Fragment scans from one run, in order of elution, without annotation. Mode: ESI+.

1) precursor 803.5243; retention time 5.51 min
411.2411 58
412.2441 20
413.2561 100
414.2602 26
415.2654 5

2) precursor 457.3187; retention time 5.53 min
121.0980 5
201.1599 3
411.2388 4
413.2620 7
414.2533 6
427.2027 7
439.3259 4
445.2155 5
455.3009 6
457.3184 100

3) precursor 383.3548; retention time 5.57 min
86.0948 63
87.0967 6
157.1012 5
161.1296 5
169.1554 5
383.3533 100

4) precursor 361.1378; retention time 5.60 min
70.9941 4
91.0517 10
98.0039 40
99.9976 2
117.0673 3
129.0664 2
131.0824 9
140.0498 100
141.0528 11
142.0458 5
143.0821 2
157.0982 4
160.1086 2
171.0910 20
172.0956 4
188.0494 4
197.0697 8
243.0692 3
250.1507 4
252.1689 11
253.1713 3
332.1430 2

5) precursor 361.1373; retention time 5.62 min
91.0535 3
98.0042 47
99.0077 3
117.0686 5
120.0777 4
129.0683 3
131.0825 8
138.0342 5
140.0496 100
141.0520 8
171.0922 16
197.0692 6
240.1111 3
252.1704 7

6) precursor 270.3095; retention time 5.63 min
102.1258 5
184.2020 12
186.2179 87
187.2233 9
270.3089 100

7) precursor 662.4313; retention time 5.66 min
79.0527 2
191.0999 100
192.1027 9
287.1550 2
643.4179 4
659.4063 2
662.4321 28

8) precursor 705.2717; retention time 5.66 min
98.0047 12
116.0134 3
140.0496 47
141.0540 6
171.0912 100
172.0934 15
173.0851 4
197.0689 14
268.0905 4
269.0870 2
359.1655 9
375.1844 2
402.1726 5
456.1616 10
457.1674 4
473.1870 12
474.1974 3
517.1795 11
518.1797 4
687.2809 3
688.2600 3
705.2742 4

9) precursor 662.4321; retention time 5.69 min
79.0521 2
136.0763 2
171.0932 3
191.0998 100
192.1040 9
357.2762 4
459.3372 2
643.4178 6
659.4087 2
662.4332 29

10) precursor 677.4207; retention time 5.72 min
113.0650 2
140.0502 4
151.0701 8
171.0899 4
189.0846 100
190.0866 18
191.0995 38
192.1025 5
207.0927 11
301.1334 47
302.1362 6
355.2613 2
357.2709 6
358.2743 3
457.3048 2
621.4069 3
657.4000 7
659.4132 39
660.4161 14
661.4119 2
675.4069 44
677.4215 15

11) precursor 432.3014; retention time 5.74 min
107.0823 6
121.0988 6
133.1000 5
135.1133 7
147.1130 11
149.1301 6
161.1296 13
175.1431 8
195.1346 6
201.1593 9
215.1720 6
235.1618 5
247.1630 8
261.1791 7
275.1935 7
321.2493 6
357.2703 100
358.2733 27
395.2170 50
396.2198 11
413.2268 77
414.2328 26

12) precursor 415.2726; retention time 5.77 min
95.0839 3
107.0832 4
109.0993 4
121.0991 3
133.0983 4
135.1141 5
147.1142 5
149.1293 5
161.1277 6
175.1439 4
187.1437 4
195.1350 3
201.1573 3
221.1487 5
247.1625 6
337.2453 4
355.2543 7
357.2696 23
358.2747 7
395.2178 5
413.2567 56
415.2722 100

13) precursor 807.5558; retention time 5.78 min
357.2710 7
358.2738 2
413.2569 62
414.2602 19
415.2723 100
416.2759 27
417.2788 4
433.2820 7

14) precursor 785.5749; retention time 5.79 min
195.1339 3
215.1748 3
243.2057 2
247.1649 2
321.2508 2
337.2457 4
339.2605 8
340.2646 2
355.2557 13
356.2592 4
357.2712 100
358.2747 26
359.2789 4
373.2658 7
374.2704 2
375.2803 3

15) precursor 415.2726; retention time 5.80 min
81.0692 4
107.0836 5
109.0974 4
119.0836 4
121.0958 5
133.0985 4
135.1117 4
145.0984 3
147.1145 5
149.1301 4
159.1130 5
161.1294 5
173.1286 4
175.1436 3
215.1751 4
221.1497 3
247.1635 4
261.1781 4
355.2569 12
357.2711 8
413.2563 100
415.2711 54

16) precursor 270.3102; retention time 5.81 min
85.0993 1
102.1259 3
184.2032 2
186.2175 37
187.2200 3
270.3098 100

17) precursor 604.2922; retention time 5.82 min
69.0332 21
108.0406 5
113.0573 48
114.0599 5
129.0682 5
146.0934 7
148.1083 9
156.0091 14
164.1031 17
202.1549 12
212.0696 68
213.0732 8
219.1803 15
241.0943 9
263.1699 23
297.1556 6
392.1935 19
448.2530 100
449.2558 24
450.2537 9
492.2386 6
604.2944 6

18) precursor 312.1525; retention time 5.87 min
103.0529 5
119.0827 5
131.0466 20
141.0669 76
142.0697 7
161.0554 7
169.0606 100
170.0635 17
197.0552 18
199.0700 11
200.0737 10
207.0270 8
225.0406 8
227.0642 38

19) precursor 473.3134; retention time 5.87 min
93.0682 6
119.0835 5
471.2999 36
473.3127 100

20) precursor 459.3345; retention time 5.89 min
135.1165 4
163.1407 3
457.3210 59
459.3343 100

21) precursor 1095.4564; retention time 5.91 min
69.0321 3
113.0574 27
156.0089 3
241.0960 10
245.1585 4
392.1917 100
393.1941 21
394.1949 5
418.1730 3
436.1841 6
437.1857 3
504.2430 3
548.2300 6

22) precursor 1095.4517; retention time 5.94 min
120.0786 3
123.0413 4
131.0816 4
133.0620 4
156.0071 15
159.0770 5
161.0588 3
187.0717 7
205.0816 11
223.0922 12
241.0936 4
245.1604 25
246.1637 5
261.1586 5
392.1913 100
393.1956 26
394.1964 7
418.1711 27
419.1733 8
420.1746 3
436.1821 6
658.2613 5

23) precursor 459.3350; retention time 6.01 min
140.0471 10
147.1116 5
457.3193 18
459.3352 100

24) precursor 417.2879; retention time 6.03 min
97.0990 9
106.0474 67
116.0326 38
119.0842 9
127.0318 13
135.1165 11
145.0576 100
149.1288 11
159.1119 13
161.1301 14
163.0680 24
173.1260 11
201.1612 9
219.2061 14
237.2159 49
238.2200 17
266.2409 33
267.2464 12
312.2458 9
381.2599 13
383.3249 15
399.2829 11

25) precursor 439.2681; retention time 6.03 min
105.0691 4
128.0274 14
145.0991 5
147.1150 6
159.1134 9
171.1138 4
173.1285 4
185.1304 5
199.1437 7
213.1583 9
215.1743 6
227.1749 6
253.1885 4
255.2050 5
275.2345 4
352.2398 38
353.2402 15
383.3217 45
384.3262 13
421.2570 10
422.2582 4
439.2676 100

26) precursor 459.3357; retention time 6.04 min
119.0827 5
213.1223 5
215.1779 5
219.0320 7
431.2416 13
457.3188 25
459.3354 100

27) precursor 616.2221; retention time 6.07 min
291.9338 13
393.9642 28
415.9578 14
464.1659 18
464.6630 14
473.1686 30
475.9818 24
477.9778 15
486.1580 17
529.6917 19
539.9944 53
551.1877 19
551.6882 28
552.1875 14
558.0038 28
616.2197 100

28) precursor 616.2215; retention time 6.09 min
69.0326 20
331.9459 9
464.1700 14
464.6585 18
475.9828 13
477.9819 11
486.1584 16
530.6880 9
538.2017 9
539.9988 41
551.1929 45
551.6966 15
552.1918 18
558.0109 21
616.2202 100

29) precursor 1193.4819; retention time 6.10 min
69.0328 18
113.0576 81
254.0443 6
263.1739 6
392.1932 98
393.1948 23
418.2097 37
419.2104 11
434.2058 12
436.1815 14
464.2126 100
465.2157 29
466.2190 8
478.1853 7
490.2267 80
491.2318 32
508.2004 19
534.2183 14
620.2493 19
621.2542 8
646.2578 8
1037.4532 13

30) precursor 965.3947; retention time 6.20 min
113.0569 18
114.0615 5
120.0811 7
156.0092 68
187.1023 15
241.0947 100
242.0996 13
243.0933 5
245.1617 34
246.1677 7
357.1557 13
374.1819 40
375.1896 11
376.1807 6
392.1926 92
393.1973 12
418.1699 22
548.2282 8
809.3552 51
810.3514 27
811.3513 15
812.3648 5

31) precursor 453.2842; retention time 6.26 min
128.0297 15
227.0558 6
366.2562 30
367.2587 14
435.2676 12
453.2833 100

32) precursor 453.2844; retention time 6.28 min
93.0681 3
128.0289 13
128.9521 4
155.0103 3
159.1162 4
366.2549 33
367.2553 6
435.2728 13
453.2824 100

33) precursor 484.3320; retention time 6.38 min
109.0996 14
110.0576 57
121.0992 12
133.0989 14
135.1144 20
147.1134 16
159.1137 18
161.1287 16
173.1284 14
177.1235 15
192.0978 46
201.1590 17
211.1438 20
215.1752 26
229.1539 24
231.1712 12
295.2353 15
321.2509 43
339.2606 100
340.2648 21
448.3119 91
449.3145 26

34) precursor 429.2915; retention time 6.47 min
85.0637 7
121.0985 9
133.0974 14
145.0988 8
147.1139 15
157.0973 21
159.1131 12
161.1287 6
171.1131 8
173.1285 10
175.1104 9
213.1587 6
253.1902 69
254.1886 7
255.2063 19
269.1856 12
271.2006 100
272.2021 13
273.2153 22
355.2544 7
395.2880 8
413.2981 33

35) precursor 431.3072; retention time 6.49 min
113.0573 6
121.0990 10
131.0821 6
133.0984 9
145.0984 13
147.1147 18
157.0983 23
159.1135 19
161.1298 6
171.1131 9
173.1284 6
175.1080 13
197.1283 6
211.1477 6
253.1902 92
254.1935 20
255.2053 13
271.2004 100
272.2048 31
273.2140 13
355.2571 10
413.2958 14

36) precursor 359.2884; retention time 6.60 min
81.0684 29
93.0689 30
95.0843 66
107.0836 64
109.0991 52
119.0838 15
121.0988 63
123.1138 17
133.0994 26
135.1143 100
147.1147 20
149.1299 78
151.1104 13
159.1143 17
161.1295 18
163.1084 15
163.1447 39
177.1250 17
177.1603 18
189.1605 17
195.1343 25
359.2882 34

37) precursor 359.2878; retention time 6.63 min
81.0688 19
93.0685 34
95.0838 61
107.0838 79
109.0991 54
121.0992 83
123.1148 19
133.0980 34
135.1145 100
147.1150 26
149.1307 96
163.1082 21
163.1461 56
175.1446 23
177.1253 19
177.1609 26
181.1198 26
189.1615 39
195.1353 22
249.1802 26
263.1936 23
359.2885 41

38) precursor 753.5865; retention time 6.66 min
121.0985 3
135.1143 8
149.1297 12
163.1450 9
169.1187 4
177.1606 7
181.1185 4
191.1756 4
195.1340 11
203.1759 3
209.1495 5
223.1651 4
245.2219 4
249.1801 9
263.1954 7
277.2105 4
323.2674 11
341.2772 18
342.2803 5
359.2875 100
360.2906 29
361.2942 4

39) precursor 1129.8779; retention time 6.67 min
149.1296 2
163.1449 2
169.1189 2
177.1604 2
195.1342 3
209.1495 2
223.1648 2
245.2217 2
249.1805 3
263.1957 2
323.2669 4
341.2775 14
342.2808 3
359.2874 100
360.2908 25
361.2939 3

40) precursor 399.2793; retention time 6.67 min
81.0681 28
95.0832 45
107.0837 53
109.0994 55
121.0985 39
123.1141 35
133.0984 26
135.1147 88
147.1133 46
149.1292 100
159.1138 26
161.1303 32
163.1453 56
175.1448 28
177.1617 26
189.1596 37
195.1341 39
213.1612 25
323.2680 90
341.2778 32
359.2855 65
360.2893 27

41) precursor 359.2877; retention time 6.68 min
81.0690 31
93.0684 27
95.0835 48
107.0840 55
109.0992 47
119.0838 20
121.0988 67
123.1140 19
133.0993 23
135.1141 100
147.1139 35
149.1295 83
159.1132 16
161.1283 19
163.1084 17
163.1456 52
175.1451 15
177.1595 14
189.1596 21
195.1345 30
263.1938 16
359.2869 38

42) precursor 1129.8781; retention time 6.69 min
149.1299 3
163.1453 3
169.1193 3
177.1604 2
195.1346 3
209.1497 2
223.1648 2
245.2226 3
249.1808 3
263.1957 3
323.2672 5
341.2777 14
342.2809 3
359.2875 100
360.2909 25
361.2944 3

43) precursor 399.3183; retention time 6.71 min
81.0681 41
93.0679 33
95.0843 70
107.0836 59
109.0992 56
119.0828 32
121.0986 67
133.0990 59
135.1138 100
145.0987 33
147.1142 56
149.1296 69
159.1129 37
161.1288 51
163.1451 45
173.1291 40
175.1447 44
189.1601 34
215.1748 58
289.2086 34
323.2675 32
399.3191 76

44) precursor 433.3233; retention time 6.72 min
95.0836 2
113.0569 3
121.0974 3
135.1146 4
145.0992 4
147.1145 16
159.1143 8
161.1291 12
173.1300 7
179.0331 3
196.0612 2
199.1437 3
255.2066 66
256.2088 15
273.2166 100
274.2191 23
275.2224 3
357.2720 6
415.3127 16
416.3153 4
433.3228 5

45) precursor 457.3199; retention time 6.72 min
80.9458 4
165.0883 3
359.2841 2
397.2354 8
398.2373 5
415.2361 7
433.2546 11
434.2660 4
451.2649 6
455.1975 3
455.3047 100
457.3185 84

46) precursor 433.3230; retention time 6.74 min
107.0829 3
113.0565 3
121.0988 3
133.0993 3
135.1157 4
145.0979 4
147.1138 14
148.1187 3
159.1146 7
161.1298 14
173.1288 9
199.1455 3
253.1894 5
255.2059 82
256.2090 22
271.2007 4
273.2160 100
274.2196 23
357.2693 8
415.3121 19
416.3162 7
433.3214 6

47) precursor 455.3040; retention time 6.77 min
80.9471 3
86.0962 2
109.0982 2
156.1347 2
173.1625 2
255.2067 3
413.2299 10
414.2368 3
431.2382 10
432.2421 3
449.2475 9
453.2945 2
455.3035 100

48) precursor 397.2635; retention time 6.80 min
135.1162 5
161.1301 6
175.1466 6
397.2630 100

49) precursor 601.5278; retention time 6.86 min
121.0985 12
125.0941 15
135.1142 16
139.1094 19
149.1299 23
153.1250 22
157.1192 10
163.1454 16
167.1406 17
171.1355 11
177.1605 14
181.1556 17
185.1504 11
191.1756 11
195.1711 14
209.1866 10
247.2377 72
248.2412 13
265.2479 100
266.2513 25
283.2581 96
284.2610 22

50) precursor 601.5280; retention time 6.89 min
97.0632 10
97.1017 12
125.0943 10
135.1163 12
139.1095 17
149.1291 22
153.1238 27
163.1458 17
167.1407 23
177.1625 14
181.1547 20
185.1491 20
191.1775 20
195.1712 18
199.1659 13
209.1842 13
247.2381 66
248.2430 12
265.2488 100
266.2529 11
283.2593 89
284.2599 13

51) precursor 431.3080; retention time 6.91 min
107.0823 7
135.1152 6
145.0951 5
147.1130 8
159.1150 5
161.1277 17
162.1312 6
253.1876 18
271.2015 100
272.2054 21
273.2228 10
355.2450 5
413.2993 8
429.3088 30

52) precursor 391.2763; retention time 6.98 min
95.0858 3
97.0645 3
109.0622 6
135.0789 3
137.0573 100
138.0604 8
151.0717 3
161.0931 3
163.0737 10
164.0764 4
177.0888 49
178.0901 5
191.1030 17
373.2734 3

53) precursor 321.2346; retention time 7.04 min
81.0645 6
171.1169 5
183.1043 5
321.2346 100

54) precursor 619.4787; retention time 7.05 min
321.2345 100
322.2377 18
323.2396 3
331.9455 3
393.9652 4
413.9693 3
455.9798 2
475.9828 3
477.9828 7
539.9959 19
558.0070 6

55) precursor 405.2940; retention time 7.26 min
123.0779 4
151.0730 100
152.0765 11
191.1044 10
192.1070 2
205.1191 3

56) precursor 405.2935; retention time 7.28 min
123.0795 5
133.1003 2
147.1146 3
151.0456 3
151.0730 100
152.0763 11
177.0878 4
191.1023 17
192.1064 3

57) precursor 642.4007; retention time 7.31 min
122.0595 25
140.0686 4
142.0240 6
147.1125 7
149.1294 4
158.0804 9
179.1759 4
220.0331 100
221.0375 4
238.0451 17
243.2068 8
256.0514 12
274.0625 30
275.0638 3
369.3446 21
370.3470 9

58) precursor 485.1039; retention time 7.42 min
209.0270 7
225.0514 7
227.0342 4
263.0411 15
283.0426 4
319.1042 16
375.1649 28
376.1770 4
464.3793 24
465.3846 14
482.3906 49
483.3925 18
485.1038 100

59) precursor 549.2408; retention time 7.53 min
156.0095 12
191.1003 34
293.1718 9
311.1770 3
392.1884 7
420.2254 3
421.2342 4
433.2048 4
493.2455 4
494.2531 4
509.2795 4
521.2487 33
522.2437 12
531.2341 3
549.2402 100

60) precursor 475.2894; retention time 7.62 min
151.0719 5
175.0111 5
251.0429 81
252.0459 16
253.0546 4
307.1053 100
308.1070 23
309.1031 6
363.1648 91
364.1688 15
365.1736 5
419.2273 6

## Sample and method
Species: Homo sapiens
Instrument: maXis
Preparation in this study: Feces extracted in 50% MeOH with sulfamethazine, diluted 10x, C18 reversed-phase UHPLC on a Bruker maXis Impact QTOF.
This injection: treatment: no buffer; method: C18 RP-UHPLC, Bruker maXis Impact; extract: 50% methanol; clinical group: HIV infection with opioid and methamphetamine addiction; material: feces
Study: SEED - HNRC MIBI HIV fecal samples 04042019
Keywords: CMI, SEED, HIV, fecal, Human
Accession: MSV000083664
